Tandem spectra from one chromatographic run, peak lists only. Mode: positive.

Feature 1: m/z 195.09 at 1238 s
137.9295|100.0; 176.9973|41.7; 135.0116|12.7; 88.9377|10.3; 150.8779|10.0; 148.8771|9.6; 132.9981|8.9; 161.8318|5.7; 136.9696|4.5; 80.8930|4.3; 135.9597|3.9; 165.1197|3.6; 99.0345|3.3; 153.0436|3.3; 139.0423|3.3

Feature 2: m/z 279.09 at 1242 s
204.7757|100.0; 200.9463|98.7; 148.8726|74.5; 247.0147|40.6; 222.9911|10.4; 204.0664|10.0; 261.1747|8.9; 233.0138|6.9; 166.9157|4.1

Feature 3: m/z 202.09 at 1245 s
145.8637|100.0; 169.7975|87.0; 123.9303|19.9; 156.0569|19.1; 174.0323|15.4; 184.9115|13.3; 183.9206|12.3; 166.0554|9.9; 156.9345|7.7; 141.9945|6.3; 87.8666|6.0; 114.9230|5.0; 168.9451|4.6; 143.8873|4.4; 174.9682|4.3

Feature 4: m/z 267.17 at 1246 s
249.0487|100.0; 235.0193|51.6; 211.0008|40.0; 209.0737|31.8; 220.9035|27.2; 250.1381|19.8; 225.1943|18.8; 98.8843|17.9; 239.1099|17.2; 155.0288|12.8; 199.2342|9.4; 152.9824|8.9; 231.0496|7.7; 191.1668|7.5; 252.2386|6.0; 192.8027|5.6; 164.9056|5.6; 185.8633|5.5; 105.1176|5.5; 206.8674|5.1; 258.1225|4.7; 190.1182|4.6; 115.0821|4.1; 226.8823|3.8; 179.1217|3.5; 210.1948|3.5; 203.0513|3.2; 105.8878|3.1

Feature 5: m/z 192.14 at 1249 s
173.9672|100.0; 118.9746|20.3; 156.0496|14.1; 159.9335|9.2; 116.0436|4.5

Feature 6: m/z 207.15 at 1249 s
150.9356|100.0; 145.0166|53.3; 133.0850|49.8; 174.8218|43.5; 188.9989|39.7; 88.9870|38.4; 164.9701|11.4; 72.0147|9.9; 129.0894|9.5; 146.9388|9.3; 90.8951|8.1; 130.9272|6.2; 190.0807|4.2; 80.9182|4.1; 100.9775|3.9; 106.9740|3.4; 136.8467|3.0

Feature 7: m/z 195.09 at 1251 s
162.8304|100.0; 138.0176|33.7; 176.9300|20.4; 148.8380|9.6; 132.9621|8.3; 89.0231|5.2; 152.8914|3.7

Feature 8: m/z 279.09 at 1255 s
204.7575|100.0; 200.8876|71.4; 148.8735|66.9; 246.9460|45.6; 232.9348|9.9; 222.9123|8.4; 219.0045|4.1

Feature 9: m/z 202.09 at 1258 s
145.9019|100.0; 169.9428|35.5; 183.9992|23.9; 184.8117|21.4; 141.9940|14.2; 102.0255|11.4; 156.9724|8.1; 123.8876|5.5; 174.0006|3.9; 137.9460|3.8; 140.1254|3.6

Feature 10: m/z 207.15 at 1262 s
150.9389|100.0; 132.9908|44.6; 189.1111|24.6; 144.9834|16.3; 148.9139|7.3; 147.1026|7.1; 116.9244|6.8; 164.9251|6.8; 163.0351|6.3; 130.9437|5.2; 136.8976|5.1; 160.9452|4.2; 189.9206|3.7

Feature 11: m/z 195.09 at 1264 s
138.0618|100.0; 177.0489|69.9; 132.8848|30.4; 149.0207|25.0; 89.0079|24.6; 158.9129|10.9; 146.8837|8.5; 135.0580|7.3; 136.9535|6.5; 151.0683|5.2; 110.9925|4.4; 164.0040|4.3; 106.9972|3.2; 82.9165|3.0

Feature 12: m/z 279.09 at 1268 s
148.8669|100.0; 200.9321|96.5; 246.8619|65.4; 261.0617|8.6; 233.0210|8.4; 210.9095|7.1; 223.0185|6.0; 249.1055|3.3; 219.0002|3.1

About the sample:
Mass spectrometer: LTQ Orbitrap XL
Study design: Non-target screening of polar organic contaminants in Swiss wastewater effluent using high resolution MS/MS.
Preparation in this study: LC-HRMS/MS on LTQ Orbitrap XL, positive electrospray ionization mode.
Material: wastewater effluent
Method: positive mode, LTQ Orbitrap XL
Title: Characterising Swiss Wastewater with HR-MS/MS 2014
Accession: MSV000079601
